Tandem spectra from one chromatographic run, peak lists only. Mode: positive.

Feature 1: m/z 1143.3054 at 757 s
	227.2012; 5
	309.2801; 10
	1139.7581; 2
	1140.3412; 2
	1140.4463; 3
	1140.7668; 3
	1140.8229; 2
	1141.1128; 2
	1141.4347; 2
	1143.3086; 100

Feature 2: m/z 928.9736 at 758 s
	309.2791; 13
	925.7089; 8
	926.6343; 5
	926.7064; 5
	928.9719; 100

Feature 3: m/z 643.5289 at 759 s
	641.4321; 5
	643.5264; 100

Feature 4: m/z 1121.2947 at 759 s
	227.2007; 6
	309.2772; 10
	310.2840; 4
	1118.3115; 2
	1119.3035; 2
	1121.2944; 100

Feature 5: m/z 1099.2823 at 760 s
	309.2767; 15
	1095.4008; 6
	1095.7352; 10
	1096.0686; 11
	1096.4049; 9
	1096.7380; 7
	1096.8027; 7
	1097.0780; 8
	1097.7410; 4
	1099.2810; 100

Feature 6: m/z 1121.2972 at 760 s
	227.2000; 2
	309.2796; 10
	310.2828; 2
	1117.7565; 2
	1118.3064; 1
	1118.7585; 1
	1121.2935; 100

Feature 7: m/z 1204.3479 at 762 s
	307.2621; 5
	309.2791; 8
	1120.7972; 3
	1121.3054; 2
	1121.7988; 3
	1200.8458; 6
	1201.3524; 10
	1201.8612; 9
	1202.3600; 6
	1204.3458; 100

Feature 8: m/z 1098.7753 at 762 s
	309.2755; 15
	1095.2786; 12
	1095.3973; 10
	1095.7310; 19
	1096.0603; 9
	1096.2914; 9
	1096.3958; 10
	1096.7438; 18
	1097.0839; 12
	1098.7798; 100

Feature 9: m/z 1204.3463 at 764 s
	307.2593; 4
	308.2643; 2
	309.2785; 9
	1121.3094; 2
	1200.8448; 5
	1201.3474; 10
	1201.8691; 4
	1202.3595; 4
	1202.8424; 4
	1204.3428; 100

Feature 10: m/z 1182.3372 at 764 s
	307.2614; 8
	309.2801; 11
	310.2852; 5
	1177.8297; 4
	1178.3312; 16
	1178.8324; 31
	1179.3351; 24
	1179.8329; 11
	1180.3523; 8
	1182.3303; 100

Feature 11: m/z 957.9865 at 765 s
	309.2775; 6
	954.7126; 4
	955.7558; 4
	957.9828; 100

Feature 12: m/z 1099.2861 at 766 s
	309.2789; 16
	1095.3994; 6
	1095.7256; 11
	1096.0635; 10
	1096.2944; 6
	1096.3958; 14
	1096.7415; 10
	1097.0719; 7
	1097.3989; 6
	1099.2806; 100

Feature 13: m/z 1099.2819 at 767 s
	227.2014; 5
	309.2786; 11
	1095.3933; 7
	1095.7482; 10
	1096.0764; 12
	1096.2820; 7
	1096.4065; 7
	1096.7451; 9
	1097.0743; 9
	1099.2859; 100

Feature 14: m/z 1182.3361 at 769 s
	307.2590; 6
	309.2796; 6
	1177.8246; 6
	1178.3323; 10
	1178.8259; 27
	1179.3416; 18
	1179.8422; 11
	1180.3436; 9
	1180.8235; 4
	1182.3333; 100

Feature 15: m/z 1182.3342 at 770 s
	307.2599; 6
	309.2764; 9
	1177.8367; 4
	1178.3228; 12
	1178.8320; 23
	1179.3309; 20
	1179.8368; 12
	1180.3551; 6
	1180.8225; 4
	1182.3324; 100

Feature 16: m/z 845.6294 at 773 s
	247.1321; 4
	543.4084; 4
	565.3910; 14
	566.3896; 4
	599.5061; 3
	600.5118; 3
	643.5309; 5
	843.6174; 3
	845.6273; 100

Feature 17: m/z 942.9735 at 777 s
	307.2663; 5
	309.2774; 12
	942.9705; 100

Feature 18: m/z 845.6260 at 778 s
	247.1301; 5
	565.3885; 13
	566.3858; 3
	599.5029; 4
	600.5063; 2
	621.4892; 4
	843.6097; 2
	845.6276; 100

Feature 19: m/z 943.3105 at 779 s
	309.2825; 10
	940.6421; 3
	943.3101; 100

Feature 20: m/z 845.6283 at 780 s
	247.1309; 6
	543.4025; 3
	565.3807; 12
	566.3862; 7
	599.5026; 4
	621.4843; 3
	845.6302; 100

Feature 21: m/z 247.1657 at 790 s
	83.0609; 4
	107.0589; 4
	124.0862; 100
	125.0883; 7
	148.0878; 24
	165.1144; 11

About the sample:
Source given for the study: food metagenome
MS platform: maXis
Method: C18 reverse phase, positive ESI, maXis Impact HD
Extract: ethanol-water (19:1)
Food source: plant
Material: donut wine
Title: GFOP - Food - Italy - Italy plate2
Accession: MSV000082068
